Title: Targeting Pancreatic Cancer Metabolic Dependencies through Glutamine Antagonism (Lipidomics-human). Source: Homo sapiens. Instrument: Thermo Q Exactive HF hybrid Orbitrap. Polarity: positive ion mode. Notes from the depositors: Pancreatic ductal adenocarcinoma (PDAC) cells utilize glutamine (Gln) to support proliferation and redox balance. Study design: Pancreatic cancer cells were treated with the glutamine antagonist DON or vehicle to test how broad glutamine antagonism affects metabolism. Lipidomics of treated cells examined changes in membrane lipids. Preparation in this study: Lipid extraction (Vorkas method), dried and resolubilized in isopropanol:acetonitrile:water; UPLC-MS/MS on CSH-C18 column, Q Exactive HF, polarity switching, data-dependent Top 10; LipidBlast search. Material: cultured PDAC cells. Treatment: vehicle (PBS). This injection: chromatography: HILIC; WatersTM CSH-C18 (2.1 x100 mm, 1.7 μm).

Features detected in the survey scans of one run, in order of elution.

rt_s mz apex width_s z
707 128.0708 2.7e4 18 -
707 130.9667 2.1e4 33 -
708 347.2422 2.1e4 35 -
709 87.1004 2.5e4 72 -
709 266.1234 2.3e4 11 -
709 285.1191 2.3e4 22 -
709 77.7287 2.3e4 22 -
709 344.2269 2.2e4 27 -
709 93.6024 2.1e4 26 -
709 368.0192 2.0e4 27 -
709 292.1021 2.0e4 14 -
711 121.5273 1.1e5 18 -
711 274.0682 4.7e4 13 -
712 310.1126 4.2e4 16 -
712 213.0182 4.2e4 12 -
712 138.9881 2.8e4 62 -
712 254.0446 2.3e4 9 -
713 121.5256 7.2e4 17 -
713 121.4810 7.2e4 24 -
713 121.5046 5.0e4 12 -
713 77.0282 3.8e4 11 -
713 77.7402 3.6e4 17 -
713 227.1137 3.2e4 15 -
713 157.0285 2.8e4 45 -
713 88.1127 2.5e4 31 -
713 130.1421 2.4e4 31 -
713 178.0087 2.2e4 12 -
713 85.0893 1.9e4 30 -
715 92.0470 1.3e5 21 -
715 77.7514 6.8e4 23 -
715 112.0873 6.0e4 40 -
715 130.9330 4.8e4 21 -
715 470.1431 3.2e4 18 -
715 202.1803 3.0e4 29 -
715 121.0449 2.9e4 12 -
715 218.0287 2.6e4 16 -
715 140.0108 2.0e4 51 -
715 77.7625 2.0e4 9 -
715 113.1157 2.0e4 27 -
715 259.0548 1.9e4 8 -
